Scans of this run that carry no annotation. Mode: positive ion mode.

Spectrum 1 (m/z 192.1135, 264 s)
tall (over 40%): 150.0849 | medium (10 to 40%): 122.0900, 148.1057, 151.0908 | short (up to 10%): 147.0976, 149.1116, 173.0785, 174.0846

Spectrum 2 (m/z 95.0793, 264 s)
tall (over 40%): 95.0787 | short (up to 10%): 67.0537, 68.0490, 68.0570

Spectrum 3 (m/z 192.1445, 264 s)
tall (over 40%): 150.0850 | medium (10 to 40%): 122.0901, 148.1057, 151.0908 | short (up to 10%): 123.0960, 147.0981, 149.1113, 173.0789, 174.0851

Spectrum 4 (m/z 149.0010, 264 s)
tall (over 40%): 84.9597, 121.0837, 122.0894

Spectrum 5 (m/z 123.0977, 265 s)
tall (over 40%): 111.0233 | medium (10 to 40%): 88.9522, 97.0075 | short (up to 10%): 78.9973, 79.0536, 80.0492, 93.0122, 96.0443

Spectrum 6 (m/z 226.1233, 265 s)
tall (over 40%): 179.1117, 180.1179, 226.1233 | medium (10 to 40%): 134.0901, 162.0837, 163.0913 | short (up to 10%): 135.0955, 136.0694, 161.1035, 181.1244

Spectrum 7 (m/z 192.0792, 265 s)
tall (over 40%): 150.0851 | medium (10 to 40%): 122.0902, 148.1058, 151.0909 | short (up to 10%): 123.0963, 147.0984, 149.1109, 173.0789, 174.0846

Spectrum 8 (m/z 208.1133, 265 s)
tall (over 40%): 149.0788, 191.0892, 192.0954 | medium (10 to 40%): 150.0850, 190.0830 | short (up to 10%): 147.0993, 148.0723, 148.1054, 162.1100, 163.1173

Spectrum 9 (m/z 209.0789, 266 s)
tall (over 40%): 150.0851, 191.0893, 192.0956 | medium (10 to 40%): 149.0789, 193.1017 | short (up to 10%): 147.0992, 148.1061, 151.0911, 163.1169, 190.0825

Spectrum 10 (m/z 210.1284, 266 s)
tall (over 40%): 150.0849, 192.0954, 193.1016 | medium (10 to 40%): 149.0794, 151.0909, 191.0905 | short (up to 10%): 122.0894, 148.1067, 163.1192, 164.1240

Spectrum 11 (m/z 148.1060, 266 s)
tall (over 40%): 84.9596, 148.1057 | medium (10 to 40%): 121.0831 | short (up to 10%): 78.9970, 88.0749, 102.9699, 106.9913, 111.0230, 121.0278, 125.0026

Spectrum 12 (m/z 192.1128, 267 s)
tall (over 40%): 84.9597, 152.0939 | medium (10 to 40%): 102.9700, 135.0441, 148.9756, 150.1150, 151.0910 | short (up to 10%): 147.9658, 150.0849, 162.9997

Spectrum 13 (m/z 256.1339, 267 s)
tall (over 40%): 150.0850, 242.9293 | medium (10 to 40%): 84.9595, 151.0916, 196.9215, 200.9171, 214.9322, 216.9140, 234.9247, 241.9329

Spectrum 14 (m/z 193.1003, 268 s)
tall (over 40%): 84.9597 | medium (10 to 40%): 102.9701, 135.0442, 148.9756, 151.0909, 152.0940 | short (up to 10%): 134.9952, 147.9655, 150.1163, 163.0026

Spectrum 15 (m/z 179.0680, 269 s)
tall (over 40%): 104.9633, 179.0646 | medium (10 to 40%): 84.9597, 90.9477, 118.9430, 119.0178, 122.9743, 132.9590, 136.9530, 150.9678

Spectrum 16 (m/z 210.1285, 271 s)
tall (over 40%): 150.0849, 192.0954, 193.1013 | medium (10 to 40%): 149.0792, 151.0909, 191.0891 | short (up to 10%): 148.1050, 149.1114, 163.1174, 164.1235

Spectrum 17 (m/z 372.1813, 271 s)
tall (over 40%): 192.0953, 193.1016, 233.1227, 234.1293, 336.1430, 354.1715 | medium (10 to 40%): 148.1067, 151.0918, 160.1060, 337.1413

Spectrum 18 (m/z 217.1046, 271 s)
tall (over 40%): 217.1046 | medium (10 to 40%): 185.0081, 203.0179 | short (up to 10%): 84.9594, 141.0219, 159.0325, 173.0052, 189.0016, 199.0235, 202.9652

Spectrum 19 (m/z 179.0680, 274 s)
tall (over 40%): 84.9595, 90.9476, 104.9633, 118.9422, 119.0182, 132.9584, 136.9533, 150.9683 | medium (10 to 40%): 72.9373, 122.9729

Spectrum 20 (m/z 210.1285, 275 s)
tall (over 40%): 150.0850, 192.0957, 193.1016 | medium (10 to 40%): 149.0790, 151.0913, 191.0894 | short (up to 10%): 145.9664, 148.1059, 163.1173, 163.9775

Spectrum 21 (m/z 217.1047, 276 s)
tall (over 40%): 203.0183, 217.1046 | medium (10 to 40%): 185.0087 | short (up to 10%): 84.9598, 154.9941, 173.0044, 186.9692, 189.0019, 199.0230, 202.9640

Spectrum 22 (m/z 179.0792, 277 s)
tall (over 40%): 84.9597, 90.9476, 104.9633, 118.9428, 119.0188, 132.9551, 136.9534, 150.9680 | medium (10 to 40%): 72.9370, 122.9735

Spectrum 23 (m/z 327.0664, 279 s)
tall (over 40%): 213.0082, 327.0659 | medium (10 to 40%): 98.9841, 174.9922 | short (up to 10%): 195.0018, 214.0101

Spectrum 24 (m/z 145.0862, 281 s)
tall (over 40%): 84.9597 | medium (10 to 40%): 98.9866, 102.9701, 116.9972, 135.0077 | short (up to 10%): 56.9649, 99.0440, 120.9809, 130.9820

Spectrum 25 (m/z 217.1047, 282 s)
tall (over 40%): 203.0173, 217.1044 | medium (10 to 40%): 185.0083, 189.0010 | short (up to 10%): 84.9595, 141.0211, 160.9158, 173.0067, 199.0227, 202.9641

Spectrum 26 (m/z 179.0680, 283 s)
tall (over 40%): 179.0648 | medium (10 to 40%): 84.9595, 90.9478, 104.9632, 118.9430, 119.0189, 122.9740, 132.9551, 136.9538, 150.9677

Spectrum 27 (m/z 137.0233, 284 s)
tall (over 40%): 74.0964, 84.9597, 88.9525 | medium (10 to 40%): 102.9702, 111.0236, 114.0890 | short (up to 10%): 96.0777, 106.9630, 120.9802, 125.0401

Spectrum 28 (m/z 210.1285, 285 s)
tall (over 40%): 150.0853, 192.0961 | medium (10 to 40%): 145.9664, 149.0790, 151.0396, 151.0913, 163.9758, 191.0894, 193.1012 | short (up to 10%): 84.9595

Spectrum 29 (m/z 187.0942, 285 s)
tall (over 40%): 172.9919, 187.0933 | medium (10 to 40%): 80.9450, 116.9659, 130.9815, 131.9532, 141.0135, 144.9970, 154.9846, 159.9845

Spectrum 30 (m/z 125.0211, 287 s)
tall (over 40%): 111.0232 | medium (10 to 40%): 88.9526, 93.0130, 97.0079 | short (up to 10%): 78.9974, 79.0548, 92.9502, 97.0642, 125.0198

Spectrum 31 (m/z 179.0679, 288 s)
tall (over 40%): 179.0646 | medium (10 to 40%): 84.9597, 90.9476, 104.9631, 118.9435, 119.0184, 122.9739, 132.9587, 136.9533, 150.9674

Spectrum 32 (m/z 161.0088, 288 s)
tall (over 40%): 96.9377, 115.0147, 132.9591, 146.9938, 159.0132, 161.0101 | medium (10 to 40%): 114.9483, 116.9658, 129.0303, 146.9732

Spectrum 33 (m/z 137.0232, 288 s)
tall (over 40%): 74.0964, 84.9596, 88.9523 | medium (10 to 40%): 102.9701, 111.0228, 114.0893 | short (up to 10%): 106.9636, 112.9660, 120.9808, 125.0391

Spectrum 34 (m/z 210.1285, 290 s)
tall (over 40%): 150.0855, 192.0966, 193.1015 | medium (10 to 40%): 84.9601, 145.9668, 150.9680, 151.0385, 151.0909, 163.9768, 191.0908

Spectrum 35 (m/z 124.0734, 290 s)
tall (over 40%): 111.0231 | medium (10 to 40%): 88.9524, 93.0129, 97.0081 | short (up to 10%): 57.9478, 71.0738, 80.0502, 92.9492, 96.0440, 97.0637

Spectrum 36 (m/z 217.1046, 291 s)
tall (over 40%): 203.0169, 217.1043 | medium (10 to 40%): 185.0084, 189.0010 | short (up to 10%): 84.9593, 154.9952, 173.0063, 188.9238, 199.0216, 202.9650

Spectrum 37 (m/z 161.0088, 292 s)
tall (over 40%): 115.0145, 129.0310, 132.9589, 146.9935, 159.0135, 161.0104 | medium (10 to 40%): 96.9378, 114.9485, 116.9654, 146.9730

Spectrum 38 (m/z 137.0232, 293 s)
tall (over 40%): 74.0963, 84.9596, 88.9524 | medium (10 to 40%): 102.9702, 106.9633, 111.0233, 114.0888 | short (up to 10%): 96.0785, 120.9813, 125.0392

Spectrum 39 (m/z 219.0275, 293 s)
tall (over 40%): 205.0108 | medium (10 to 40%): 147.0330, 175.0014, 187.0016, 190.9949, 191.0580 | short (up to 10%): 165.0440, 172.9501, 203.1432, 209.0703

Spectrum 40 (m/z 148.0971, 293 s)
tall (over 40%): 84.9596 | medium (10 to 40%): 102.9701 | short (up to 10%): 88.0756, 97.0072, 106.9916, 111.0230, 120.9810, 125.0024

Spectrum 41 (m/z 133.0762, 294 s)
tall (over 40%): 133.0761 | medium (10 to 40%): 56.9424, 90.9474, 104.9635 | short (up to 10%): 72.9373, 74.9528, 88.9680, 102.9472, 118.9421, 119.0191

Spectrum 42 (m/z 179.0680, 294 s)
tall (over 40%): 179.0648 | medium (10 to 40%): 72.9369, 84.9598, 90.9478, 104.9635, 118.9431, 119.0181, 132.9560, 136.9531, 150.9684

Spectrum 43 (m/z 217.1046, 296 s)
tall (over 40%): 203.0164, 217.1045 | medium (10 to 40%): 185.0075, 189.0022 | short (up to 10%): 84.9592, 154.9940, 157.0829, 170.9891, 173.0050, 202.9653

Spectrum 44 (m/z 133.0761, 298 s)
tall (over 40%): 133.0760 | medium (10 to 40%): 56.9425, 72.9371, 74.9528, 90.9479, 104.9632 | short (up to 10%): 86.9924, 105.0032, 118.9424, 119.0185

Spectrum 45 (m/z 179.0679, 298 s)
tall (over 40%): 179.0648 | medium (10 to 40%): 72.9371, 84.9596, 90.9476, 104.9635, 118.9424, 119.0184, 132.9550, 136.9534, 150.9677

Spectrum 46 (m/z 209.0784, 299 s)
tall (over 40%): 84.9596, 163.0022, 209.0780 | medium (10 to 40%): 102.9699, 144.9940, 192.0971 | short (up to 10%): 98.9867, 149.0123, 163.9768, 177.0085

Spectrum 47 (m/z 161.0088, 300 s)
tall (over 40%): 96.9376, 115.0147, 129.0306, 132.9590, 146.9938, 159.0135, 161.0107 | medium (10 to 40%): 114.9481, 116.9657, 146.9733

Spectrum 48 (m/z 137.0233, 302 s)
tall (over 40%): 74.0964, 84.9597, 88.9526 | medium (10 to 40%): 102.9701, 106.9630, 111.0231, 114.0883 | short (up to 10%): 96.0780, 120.9809, 125.0388

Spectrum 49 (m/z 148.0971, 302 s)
tall (over 40%): 84.9596 | medium (10 to 40%): 102.9700 | short (up to 10%): 88.0755, 111.0232, 120.9804, 121.0265, 125.0024

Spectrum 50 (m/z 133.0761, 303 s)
tall (over 40%): 133.0761 | medium (10 to 40%): 56.9424, 72.9371, 74.9527, 90.9475, 104.9633, 118.9427, 119.0181 | short (up to 10%): 68.9821, 86.9925

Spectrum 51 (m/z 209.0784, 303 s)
tall (over 40%): 84.9596, 162.9991, 209.0780 | medium (10 to 40%): 102.9699, 144.9904 | short (up to 10%): 98.9866, 145.9670, 149.0132, 177.0088, 192.0963

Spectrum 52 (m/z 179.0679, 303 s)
tall (over 40%): 179.0645 | medium (10 to 40%): 84.9595, 90.9476, 104.9631, 118.9424, 119.0184, 122.9741, 132.9553, 136.9537, 150.9674

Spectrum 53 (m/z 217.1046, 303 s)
tall (over 40%): 203.0164, 217.1043 | medium (10 to 40%): 185.0063, 189.0004 | short (up to 10%): 84.9591, 170.9888, 173.0062, 186.9689, 199.0218, 202.9637

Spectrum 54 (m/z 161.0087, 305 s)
tall (over 40%): 115.0143, 129.0308, 132.9575, 146.9935, 159.0133, 161.0101 | medium (10 to 40%): 96.9374, 114.9480, 116.9657, 146.9731

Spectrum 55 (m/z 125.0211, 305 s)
tall (over 40%): 111.0232 | medium (10 to 40%): 88.9527, 93.0119, 97.0072 | short (up to 10%): 56.9650, 78.9961, 92.9490, 97.0283, 97.0648, 125.0202

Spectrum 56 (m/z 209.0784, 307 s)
tall (over 40%): 84.9597, 163.0020, 209.0782 | medium (10 to 40%): 102.9701, 144.9942 | short (up to 10%): 98.9871, 149.0121, 163.9770, 177.0070, 192.0978

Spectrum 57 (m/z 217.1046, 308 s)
tall (over 40%): 203.0166, 217.1045 | medium (10 to 40%): 173.0051, 185.0067, 189.0010 | short (up to 10%): 84.9594, 144.0807, 154.9952, 199.0217, 202.9644

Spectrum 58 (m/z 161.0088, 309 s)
tall (over 40%): 115.0146, 129.0305, 132.9591, 146.9937, 159.0136, 161.0101 | medium (10 to 40%): 96.9376, 114.9483, 116.9660, 127.0347

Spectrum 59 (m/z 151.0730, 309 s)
tall (over 40%): 104.9633, 119.0190 | medium (10 to 40%): 72.9371, 74.9527, 86.9543, 88.9684, 90.9477, 102.9476, 118.9790, 122.9738

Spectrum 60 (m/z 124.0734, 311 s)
tall (over 40%): 111.0232 | medium (10 to 40%): 93.0127, 97.0069 | short (up to 10%): 80.0493, 88.9528, 92.9494, 96.0449, 97.0649

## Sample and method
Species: Mus musculus
MS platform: Q Exactive HF
Material: pancreatic islets
Data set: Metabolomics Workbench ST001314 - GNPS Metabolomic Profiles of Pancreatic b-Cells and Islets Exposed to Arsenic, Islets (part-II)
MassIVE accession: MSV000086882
